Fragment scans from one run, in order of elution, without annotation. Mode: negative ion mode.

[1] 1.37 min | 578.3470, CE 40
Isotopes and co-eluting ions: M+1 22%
strong (>30%): 504.3101 301.8005 279.2344
medium (5-30%): 349.1109 230.7718 54.0544

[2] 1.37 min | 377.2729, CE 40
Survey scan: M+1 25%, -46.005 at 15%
strong (>30%): 301.7980 270.3931 78.1847 77.6944 61.9439 53.6370

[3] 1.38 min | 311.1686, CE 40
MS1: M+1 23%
strong (>30%): 311.1685 183.0120
medium (5-30%): 301.7976 121.9847 57.9615

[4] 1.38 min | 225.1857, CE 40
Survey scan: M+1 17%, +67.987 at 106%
strong (>30%): 225.1855
medium (5-30%): 219.0406 61.9871
weak (<5%): 53.0541

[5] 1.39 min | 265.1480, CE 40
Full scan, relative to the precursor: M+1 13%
strong (>30%): 265.1482 96.9590
medium (5-30%): 110.8919

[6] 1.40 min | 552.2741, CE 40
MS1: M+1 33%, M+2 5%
strong (>30%): 327.2333 301.7932 283.2446 140.0115 78.9581
medium (5-30%): 242.0437 229.1167

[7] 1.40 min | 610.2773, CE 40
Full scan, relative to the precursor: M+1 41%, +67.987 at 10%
strong (>30%): 528.2761 303.2336 301.8095 301.7757
medium (5-30%): 374.8683 240.8276 140.0107

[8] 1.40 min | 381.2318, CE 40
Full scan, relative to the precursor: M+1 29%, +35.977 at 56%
strong (>30%): 381.2318 96.9591
medium (5-30%): 301.7758 242.1190 217.0012 152.1163 141.9454 52.9226

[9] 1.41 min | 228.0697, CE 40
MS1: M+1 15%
strong (>30%): 228.0698 156.0119 141.0002 92.0494
medium (5-30%): 119.0473 103.8986

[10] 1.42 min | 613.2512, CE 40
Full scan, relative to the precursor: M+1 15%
strong (>30%): 383.2279 303.2334 301.7812 61.9872
medium (5-30%): 388.0868 152.9961 89.0224 76.9277 73.0806

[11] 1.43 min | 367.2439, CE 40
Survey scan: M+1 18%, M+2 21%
strong (>30%): 301.7959 279.1193 126.9298

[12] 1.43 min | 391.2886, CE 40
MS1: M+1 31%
strong (>30%): 59.0125
weak (<5%): 331.2700 308.1883 301.7840 101.0176

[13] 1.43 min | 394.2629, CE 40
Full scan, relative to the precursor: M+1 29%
strong (>30%): 61.9869
medium (5-30%): 353.1932 301.7838 161.0368

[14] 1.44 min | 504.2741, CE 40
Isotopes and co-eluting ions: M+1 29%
strong (>30%): 301.8004 279.2334
medium (5-30%): 396.0932 301.7646 66.0656

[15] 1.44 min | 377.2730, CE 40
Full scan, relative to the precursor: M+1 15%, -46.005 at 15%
strong (>30%): 308.7866 301.7999 136.1273 125.5852

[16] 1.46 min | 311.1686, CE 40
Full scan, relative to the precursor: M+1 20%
strong (>30%): 311.1687 183.0113
medium (5-30%): 303.1817 301.7809 285.7430 150.0298 147.0911

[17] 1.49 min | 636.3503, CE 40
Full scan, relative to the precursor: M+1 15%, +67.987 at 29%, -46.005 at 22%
strong (>30%): 301.8079 141.0163 59.0125
medium (5-30%): 536.7244 459.8053 252.1133

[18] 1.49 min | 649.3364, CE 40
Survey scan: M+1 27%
strong (>30%): 649.3270 458.1581 450.7943 301.8094 301.7719 194.8514 152.9949 143.8220 78.9578

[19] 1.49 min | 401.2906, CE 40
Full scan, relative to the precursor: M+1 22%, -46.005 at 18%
strong (>30%): 337.3661 220.2767 165.0547 94.9521

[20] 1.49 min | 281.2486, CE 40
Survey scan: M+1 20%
strong (>30%): 281.2485
weak (<5%): 237.1501

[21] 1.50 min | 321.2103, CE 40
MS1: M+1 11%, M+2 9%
strong (>30%): 321.2103 96.9590
medium (5-30%): 313.1877 150.1420 133.0724

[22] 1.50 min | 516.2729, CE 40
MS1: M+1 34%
strong (>30%): 415.0781 360.0609 301.8013 291.2336 156.1374

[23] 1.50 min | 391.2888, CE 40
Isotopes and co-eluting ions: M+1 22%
strong (>30%): 59.0125
medium (5-30%): 301.7886
weak (<5%): 360.9036 222.7813 132.9802 119.0308 54.9273

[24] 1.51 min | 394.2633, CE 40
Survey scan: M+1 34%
strong (>30%): 301.8058 61.9874
medium (5-30%): 162.5499 154.2512 133.5528 82.3755

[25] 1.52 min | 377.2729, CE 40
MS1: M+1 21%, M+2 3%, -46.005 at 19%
strong (>30%): 301.7923 291.2001 145.6034 133.6476 133.4819 103.7533 101.0627 84.6660 63.3847

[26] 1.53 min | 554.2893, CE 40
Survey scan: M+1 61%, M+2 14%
strong (>30%): 521.5024 480.3078 329.2480 301.7894 255.2330 203.2189 145.1650 140.0097

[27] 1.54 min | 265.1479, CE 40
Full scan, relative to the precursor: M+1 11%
strong (>30%): 265.1475 96.9588
medium (5-30%): 153.8247 66.0039 59.0215 53.0545

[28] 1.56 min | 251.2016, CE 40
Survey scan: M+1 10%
strong (>30%): 251.2012
medium (5-30%): 233.1898 129.3859 77.6306

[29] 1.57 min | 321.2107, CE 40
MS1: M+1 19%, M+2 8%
strong (>30%): 321.2110 96.9589
medium (5-30%): 301.7963 289.5017 130.6955 129.6652 58.2782 53.5211

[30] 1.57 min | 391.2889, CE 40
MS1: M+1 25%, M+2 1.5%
strong (>30%): 59.0126
medium (5-30%): 301.8050
weak (<5%): 301.7734 179.1815

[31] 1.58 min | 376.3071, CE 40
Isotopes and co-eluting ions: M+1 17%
strong (>30%): 59.0125
medium (5-30%): 301.8018 293.7661 70.0858 70.0649 67.0045 61.9866 61.0723 58.0606

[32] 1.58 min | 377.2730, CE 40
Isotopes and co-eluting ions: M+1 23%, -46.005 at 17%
strong (>30%): 301.8004 289.9830 214.1456 108.9404 63.9167 59.0127

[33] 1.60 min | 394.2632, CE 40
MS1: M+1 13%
strong (>30%): 349.1830 301.7745 138.0048 61.9872 61.8937

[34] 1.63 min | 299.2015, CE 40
strong (>30%): 299.2012 253.2532
weak (<5%): 251.2378 195.7912 150.9178 59.0126

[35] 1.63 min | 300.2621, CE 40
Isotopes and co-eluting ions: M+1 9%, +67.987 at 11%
strong (>30%): 300.2618 254.2572

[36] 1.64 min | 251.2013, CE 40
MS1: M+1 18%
strong (>30%): 251.2011
medium (5-30%): 59.0127
weak (<5%): 157.1870

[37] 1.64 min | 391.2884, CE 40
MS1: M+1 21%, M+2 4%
strong (>30%): 59.0125
medium (5-30%): 301.8062
weak (<5%): 284.8489 217.8376 213.0907 121.1038

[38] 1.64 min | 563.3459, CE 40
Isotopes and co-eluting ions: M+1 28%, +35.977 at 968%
strong (>30%): 506.3239 281.2491
medium (5-30%): 469.0744 301.8076 301.7746 95.0863

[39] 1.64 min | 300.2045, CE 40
strong (>30%): 300.2048 254.2566
weak (<5%): 114.3635 58.4605

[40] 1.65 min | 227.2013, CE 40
strong (>30%): 227.2014
medium (5-30%): 66.0962 57.0334

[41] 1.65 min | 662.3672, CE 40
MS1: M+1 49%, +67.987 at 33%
strong (>30%): 301.8013 141.0158 59.0125
medium (5-30%): 50.9678

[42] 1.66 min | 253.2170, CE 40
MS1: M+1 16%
strong (>30%): 253.2171
weak (<5%): 225.0736

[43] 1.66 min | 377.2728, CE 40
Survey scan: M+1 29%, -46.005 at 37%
strong (>30%): 361.8404 301.8031 278.1469 272.0407

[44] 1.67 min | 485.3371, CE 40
strong (>30%): 288.2917
medium (5-30%): 408.3232 301.7820 226.0826 59.9240

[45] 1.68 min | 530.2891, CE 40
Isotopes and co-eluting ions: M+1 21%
strong (>30%): 305.2476 301.7804 78.9579
medium (5-30%): 303.9067 279.3303 227.0656 224.0212 111.0283 84.0814

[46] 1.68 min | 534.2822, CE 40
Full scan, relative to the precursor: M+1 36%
strong (>30%): 452.2790 314.8407 301.7876 269.9189 255.2335 204.0483 61.0565

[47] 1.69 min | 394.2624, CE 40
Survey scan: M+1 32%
strong (>30%): 301.7950 61.9870
medium (5-30%): 285.2986 278.9108 180.2029 131.0342 90.0663

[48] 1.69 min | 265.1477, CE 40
strong (>30%): 265.1476 96.9588
weak (<5%): 251.7466 209.0950 183.2347 138.0119 79.9559

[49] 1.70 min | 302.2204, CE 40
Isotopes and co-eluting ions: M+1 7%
strong (>30%): 302.2205
medium (5-30%): 258.2305 66.0298

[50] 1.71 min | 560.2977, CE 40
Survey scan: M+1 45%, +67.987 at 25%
strong (>30%): 478.2905 301.7928 281.2485
medium (5-30%): 505.6071 179.8044

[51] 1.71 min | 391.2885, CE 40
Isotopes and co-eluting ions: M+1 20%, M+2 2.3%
strong (>30%): 59.0125
medium (5-30%): 301.7943
weak (<5%): 149.0306 80.0097

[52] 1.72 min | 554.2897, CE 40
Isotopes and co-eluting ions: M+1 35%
strong (>30%): 329.2486 301.8011 255.2345 128.9217 78.9580
medium (5-30%): 89.9680

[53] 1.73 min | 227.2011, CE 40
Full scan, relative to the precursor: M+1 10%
strong (>30%): 227.2013
medium (5-30%): 142.1324

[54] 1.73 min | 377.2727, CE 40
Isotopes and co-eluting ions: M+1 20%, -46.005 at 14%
strong (>30%): 301.7886 237.2949 208.9277

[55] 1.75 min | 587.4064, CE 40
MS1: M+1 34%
strong (>30%): 513.3652 288.2937
medium (5-30%): 449.0981 374.0994 229.0215 78.9583

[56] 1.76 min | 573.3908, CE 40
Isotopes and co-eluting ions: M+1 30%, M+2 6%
strong (>30%): 513.3680 288.2927
medium (5-30%): 402.2224 301.8081 301.7716 230.2234 118.9928 78.9577

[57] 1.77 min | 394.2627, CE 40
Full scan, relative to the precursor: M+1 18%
strong (>30%): 301.7942 61.9872
medium (5-30%): 385.0448 116.1799 81.6081 71.6274 70.7958

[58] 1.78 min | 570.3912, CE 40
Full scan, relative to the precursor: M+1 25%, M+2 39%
strong (>30%): 513.3679 301.7843 288.2929
medium (5-30%): 454.6620 319.0797 301.8188 267.1681 160.0409 105.9916

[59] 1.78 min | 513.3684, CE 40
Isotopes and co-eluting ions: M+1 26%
strong (>30%): 513.3682 288.2925
medium (5-30%): 301.7747 224.0698 168.0431 78.9578
weak (<5%): 350.6993 242.0807 170.1592 155.0376 145.0468 60.9104

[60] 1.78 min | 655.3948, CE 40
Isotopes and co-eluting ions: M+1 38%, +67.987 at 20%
strong (>30%): 301.7974 127.0001 59.0125
medium (5-30%): 500.9586 283.9144 264.7531 58.9209

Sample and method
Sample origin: Homo sapiens; Rickettsia parkeri
Instrument: Thermo Q Exactive HF hybrid Orbitrap
Material: A549 cells
Treatment: Rickettsia parkeri infection
Strain: A549
Time: 4 days
Title: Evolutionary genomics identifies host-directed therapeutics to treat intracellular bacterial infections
